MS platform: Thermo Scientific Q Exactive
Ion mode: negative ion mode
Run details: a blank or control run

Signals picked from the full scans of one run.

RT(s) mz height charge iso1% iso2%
204 123.989 8.8e4 - - -
204 238.885 4.7e4 - - -
204 240.882 3.4e4 - - -
204 223.002 3.0e4 - - -
204 182.923 9.8e4 - - -
204 158.944 3.9e4 - - -
204 352.862 3.5e4 - - -
204 196.900 3.3e4 - - -
204 304.856 3.1e4 - - -
205 331.876 2.6e4 - - -
205 266.078 2.4e4 - - -
205 141.071 4.9e4 - - -
205 201.077 2.4e4 - - -
206 246.898 1.6e5 - - -
206 248.895 5.4e4 - - -
206 158.046 2.6e4 - - -
206 224.916 2.4e4 - - -
206 180.030 2.6e4 - - -
207 95.012 4.7e4 - - -
208 130.059 2.5e4 - - -
208 127.001 8.2e4 - - -
208 117.004 6.4e4 - - -
208 156.912 2.1e4 - - -
209 119.061 3.1e4 - - -
209 268.924 2.5e4 - - -
209 297.134 4.4e4 - - -
209 356.904 3.3e4 - - -
210 147.068 2.4e4 - - -
210 286.890 7.4e4 - - -
210 400.868 3.5e4 - - -
210 198.966 2.9e4 - - -
210 357.155 2.9e4 - - -
210 178.934 2.2e4 - - -
211 145.971 7.3e4 - - -
211 117.004 6.5e4 - - -
211 140.964 4.3e4 - - -
211 94.951 5.0e4 - - -
212 182.988 1.4e5 - - -
212 440.886 2.2e4 - - -
212 180.067 3.2e4 - - -
212 204.913 1.0e5 - - -
212 164.978 6.9e4 - - -
212 141.071 3.7e4 - - -
212 228.958 2.1e4 - - -
212 365.246 2.1e4 - - -
213 180.992 3.2e4 - - -
213 281.150 2.2e4 - - -
213 156.955 2.2e4 - - -
213 159.009 1.1e5 - - -
213 184.968 8.2e4 - - -
213 166.957 7.9e4 - - -
215 202.999 5.4e4 - - -
215 218.976 2.9e4 - - -
215 360.888 2.5e4 - - -
215 108.022 2.3e4 - - -
215 122.968 7.6e4 - - -
215 185.963 4.4e4 - - -
215 320.895 3.5e4 - - -
215 140.978 2.7e4 - - -
216 117.004 7.2e4 - - -
216 160.949 2.4e4 - - -
217 298.913 5.9e4 - - -
217 336.898 3.3e4 - - -
217 220.936 3.4e4 - - -
217 157.976 2.5e4 - - -
217 340.924 2.6e4 - - -
217 138.031 2.4e4 - - -
218 248.080 2.9e4 - - -
218 108.022 2.7e4 - - -
219 275.935 2.5e4 - - -
219 186.958 2.1e4 - - -
219 120.057 9.0e4 - - -
219 186.078 3.2e4 - - -
219 122.025 1.7e5 - - -
219 258.921 7.8e4 - - -
219 276.931 7.0e4 - - -
219 178.062 5.5e4 - - -
219 188.905 5.1e4 - - -
219 93.009 4.7e4 - - -
219 150.067 4.0e4 - - -
219 134.072 2.9e4 - - -
219 146.072 2.8e4 - - -
219 256.913 2.2e4 - - -
219 152.046 2.1e4 - - -
220 130.041 6.8e4 - - -
220 343.898 2.8e4 - - -
220 241.001 2.3e4 - - -
220 108.021 2.8e4 - - -
220 96.057 2.4e4 - - -
220 316.879 4.3e4 - - -
220 167.010 2.3e4 - - -
221 197.958 2.9e4 - - -
221 228.205 2.6e4 - - -
221 365.246 2.3e4 - - -
221 262.983 2.2e4 - - -
221 124.052 9.8e4 - - -
221 115.051 3.2e4 - - -
221 164.046 2.2e4 - - -
221 193.108 3.1e4 - - -
221 167.953 2.4e4 - - -
221 195.906 2.3e4 - - -
222 125.950 3.8e4 - - -
222 147.068 3.4e4 - - -
222 163.015 2.5e4 - - -
223 163.026 2.3e4 - - -
223 120.987 2.3e4 - - -
223 117.004 7.5e4 - - -
223 85.004 3.5e4 - - -
223 108.022 2.8e4 - - -
223 198.954 9.9e4 - - -
223 208.082 2.4e4 - - -
223 125.024 2.2e4 - - -
224 155.036 2.5e4 - - -
224 121.039 2.6e4 - - -
225 132.921 3.1e4 - - -
225 312.908 3.1e4 - - -
225 147.020 2.6e4 - - -
225 221.067 2.5e4 - - -
225 153.030 2.4e4 - - -
225 177.040 2.1e4 - - -
225 142.917 3.4e4 - - -
226 187.107 2.1e4 - - -
226 300.968 3.3e4 - - -
226 266.079 3.0e4 - - -
226 252.930 2.8e4 - - -
226 125.061 2.3e4 - - -
227 140.919 3.2e4 - - -
227 265.903 2.2e4 - - -
228 219.150 3.5e4 - - -
228 151.051 2.3e4 - - -
228 109.016 2.7e4 - - -
228 134.918 2.2e4 - - -
228 303.997 2.1e4 - - -
229 221.129 9.0e4 - - -
229 169.051 2.4e4 - - -
229 205.134 3.9e4 - - -
229 112.947 2.3e4 - - -
230 222.991 3.6e4 - - -
230 113.989 3.3e4 - - -
230 169.123 2.4e4 - - -
230 95.014 2.2e4 - - -
230 182.009 2.2e4 - - -
230 249.149 2.1e4 - - -
231 191.119 9.6e4 - - -
231 327.057 2.4e4 - - -
231 152.046 2.2e4 - - -
231 108.021 2.6e4 - - -
231 393.278 2.2e4 - - -
231 186.103 1.4e5 - - -
231 118.992 2.9e4 - - -
231 210.999 2.8e4 - - -
231 239.067 2.4e4 - - -
231 206.093 2.2e4 - - -
231 248.035 2.2e4 - - -
232 117.004 7.2e4 - - -
232 140.025 5.6e4 - - -
232 136.052 4.3e4 - - -
232 168.057 2.9e4 - - -
232 96.057 2.6e4 - - -
232 161.914 2.5e4 - - -
232 192.078 1.6e5 - - -
232 132.057 1.3e5 - - -
232 189.140 1.1e5 - - -
232 138.067 5.3e4 - - -
232 147.068 3.9e4 - - -
232 108.021 3.5e4 - - -
232 177.040 2.1e4 - - -
232 108.057 2.4e4 - - -
233 121.004 4.8e4 - - -
233 106.049 2.7e4 - - -
234 203.155 3.2e4 - - -
234 336.898 2.3e4 - - -
234 121.072 2.2e4 - - -
234 177.103 4.2e4 - - -
234 119.061 5.5e4 - - -
235 133.077 9.0e4 - - -
235 256.086 5.6e4 - - -
235 82.041 1.6e5 - - -
235 163.015 2.7e4 - - -
236 101.981 1.7e5 - - -
236 206.942 8.4e4 - - -
236 117.004 7.1e4 - - -
236 121.052 5.4e4 - - -
236 339.927 4.4e4 - - -
236 108.022 3.2e4 - - -
236 157.062 3.1e4 - - -
236 176.127 2.8e4 - - -
236 164.046 2.8e4 - - -
236 93.021 2.5e4 - - -
236 162.112 1.4e5 - - -
236 186.958 3.6e4 - - -
236 159.939 5.1e4 - - -
236 182.093 2.6e4 - - -
236 127.026 2.6e4 - - -
237 134.973 1.6e5 - - -
237 158.956 7.0e4 - - -
237 117.004 7.5e4 - - -
237 234.158 3.0e4 - - -
237 155.036 2.2e4 - - -
237 116.072 2.7e4 - - -
238 138.988 5.7e4 - - -
238 254.961 4.1e4 - - -
238 132.045 8.0e4 - - -
238 95.010 6.9e4 - - -
238 255.363 4.1e4 - - -
238 155.064 3.6e4 - - -
238 178.963 6.5e4 - - -
238 279.960 2.7e4 - - -
238 201.906 2.3e4 - - -
239 232.979 6.4e4 - - -
239 174.954 4.6e4 - - -
239 224.027 3.6e4 - - -
239 148.952 7.6e4 - - -
239 231.943 6.0e4 - - -
239 123.056 1.7e5 - - -
239 107.025 6.9e4 - - -
239 283.416 2.5e4 - - -
239 120.987 2.4e4 - - -
239 197.093 2.4e4 - - -
239 163.896 2.2e4 - - -
240 96.985 7.6e4 - - -
240 357.938 6.2e4 - - -
240 107.017 5.0e4 - - -
240 161.022 4.9e4 - - -
240 142.012 4.6e4 - - -
240 206.163 3.6e4 - - -
240 151.051 2.6e4 - - -
240 118.975 2.3e4 - - -
240 125.036 1.7e5 - - -
240 149.009 8.4e4 - - -
240 95.952 8.3e4 - - -
240 204.924 6.2e4 - - -
240 154.940 5.3e4 - - -
240 255.974 3.2e4 - - -
240 303.997 3.1e4 - - -
240 397.351 2.9e4 - - -
240 147.068 2.8e4 - - -
240 166.044 2.6e4 - - -
240 124.984 1.4e5 - - -
240 157.006 9.9e4 - - -
240 91.022 7.8e4 - - -
240 116.026 5.8e4 - - -
240 163.062 4.7e4 - - -
240 181.035 3.0e4 - - -
241 241.056 6.2e4 - - -
241 173.957 5.9e4 - - -
241 131.035 5.7e4 - - -
241 380.255 4.0e4 - - -
241 109.004 3.5e4 - - -
241 169.050 2.5e4 - - -
241 150.031 2.2e4 - - -
241 167.046 1.1e5 - - -
241 141.011 6.5e4 - - -
241 177.905 4.0e4 - - -
241 297.047 3.8e4 - - -
241 164.046 3.6e4 - - -
241 152.046 3.5e4 - - -
241 93.021 2.7e4 - - -
241 168.057 2.6e4 - - -
241 240.059 7.2e4 - - -
241 166.040 5.7e4 - - -
241 160.935 3.5e4 - - -
241 183.037 3.4e4 - - -
241 77.969 3.3e4 - - -
242 137.987 1.4e5 - - -
242 308.001 9.8e4 - - -
242 130.944 7.6e4 - - -
242 162.940 5.9e4 - - -
242 118.927 4.7e4 - - -
242 223.020 3.2e4 - - -
242 191.108 1.5e5 - - -
242 95.976 7.8e4 - - -
242 197.049 7.6e4 - - -
242 289.025 6.9e4 - - -
242 140.035 6.5e4 - - -
242 117.004 5.9e4 - - -
242 229.057 4.0e4 - - -
242 135.921 3.5e4 - - -
242 167.038 9.4e4 - - -
242 209.067 5.1e4 - - -
242 168.033 4.7e4 - - -
242 241.040 4.4e4 - - -
242 277.183 3.7e4 - - -
242 141.031 3.6e4 - - -
242 127.051 3.5e4 - - -
242 164.021 3.2e4 - - -
243 136.991 1.1e5 - - -
243 110.976 9.5e4 - - -
243 120.035 9.3e4 - - -
243 311.295 7.8e4 - - -
243 343.285 7.0e4 - - -
243 447.134 7.0e4 - - -
243 257.053 6.8e4 - - -
243 316.035 6.4e4 - - -
243 172.993 6.3e4 - - -
243 329.270 5.4e4 - - -
243 138.013 5.2e4 - - -
243 331.267 4.9e4 - - -
243 341.269 4.0e4 - - -
243 120.046 3.7e4 - - -
243 291.200 3.6e4 - - -
243 367.358 3.2e4 - - -
243 74.033 3.1e4 - - -
243 139.007 1.6e5 - - -
243 162.020 5.9e4 - - -
243 136.999 5.4e4 - - -
243 277.144 4.7e4 - - -
243 196.025 4.6e4 - - -
243 127.948 4.6e4 - - -
243 84.028 4.5e4 - - -
243 136.974 4.0e4 - - -
243 315.075 3.9e4 - - -
243 92.051 3.3e4 - - -
243 161.913 2.9e4 - - -
243 655.551 2.8e4 - - -
243 122.976 1.3e5 - - -
243 90.028 1.1e5 - - -
243 140.986 1.1e5 - - -
243 163.113 9.7e4 - - -
243 346.260 9.2e4 - - -
243 213.015 8.8e4 - - -
243 135.031 7.3e4 - - -
243 345.281 6.9e4 - - -
243 267.233 6.8e4 - - -
243 219.008 4.6e4 - - -
243 283.111 4.0e4 - - -
243 197.020 4.0e4 - - -
243 169.062 3.1e4 - - -
244 165.020 1.7e5 - - -
244 297.153 1.7e5 - - -
244 339.200 1.2e5 - - -
244 164.035 1.1e5 - - -
244 396.348 1.1e5 - - -
244 112.015 1.0e5 - - -
244 301.238 1.0e5 - - -
244 337.236 9.3e4 - - -
244 213.964 9.0e4 - - -
244 254.221 8.2e4 - - -
244 312.172 7.7e4 - - -
244 292.053 7.4e4 - - -
244 221.082 6.6e4 - - -
244 180.041 6.5e4 - - -
244 314.078 6.3e4 - - -
244 291.040 6.3e4 - - -
244 189.030 4.2e4 - - -
244 115.015 4.1e4 - - -
244 130.051 3.6e4 - - -
244 103.015 3.5e4 - - -
244 244.931 3.4e4 - - -
244 365.267 3.3e4 - - -
244 377.236 3.3e4 - - -
244 297.280 3.1e4 - - -
244 91.030 1.3e5 - - -
244 139.051 1.1e5 - - -
244 118.918 9.9e4 - - -
244 187.097 7.7e4 - - -
244 94.005 7.3e4 - - -
244 148.052 6.2e4 - - -
244 239.201 6.1e4 - - -
244 115.999 5.5e4 - - -
244 97.004 5.4e4 - - -
244 179.071 4.4e4 - - -
244 337.205 3.9e4 - - -
244 139.034 3.3e4 - - -
244 299.026 3.1e4 - - -
244 79.957 1.6e5 - - -
244 137.967 6.8e4 - - -
244 121.052 6.2e4 - - -
244 135.945 6.0e4 - - -
244 123.020 4.9e4 - - -
244 177.092 3.9e4 - - -
245 96.960 1.5e5 - - -
245 122.036 1.3e5 - - -
245 110.036 1.1e5 - - -
245 195.041 9.8e4 - - -
245 189.067 6.6e4 - - -
245 138.971 5.7e4 - - -
245 90.010 4.5e4 - - -
245 199.007 3.4e4 - - -
245 228.045 1.2e5 - - -
245 133.052 8.1e4 - - -
245 137.010 7.5e4 - - -
245 279.029 6.8e4 - - -
245 152.939 6.1e4 - - -
245 299.201 5.9e4 - - -
245 309.174 5.7e4 - - -
245 220.147 5.1e4 - - -
245 224.040 4.7e4 - - -
245 249.149 4.2e4 - - -
245 323.189 4.1e4 - - -
245 190.026 3.9e4 - - -
245 298.157 3.5e4 - - -
245 369.301 3.2e4 - - -
245 215.129 2.7e4 - - -
245 391.287 1.0e5 - - -
245 114.934 8.4e4 - - -
245 167.065 5.9e4 - - -
245 168.041 3.6e4 - - -
245 150.020 3.6e4 - - -
246 236.105 1.3e5 - - -
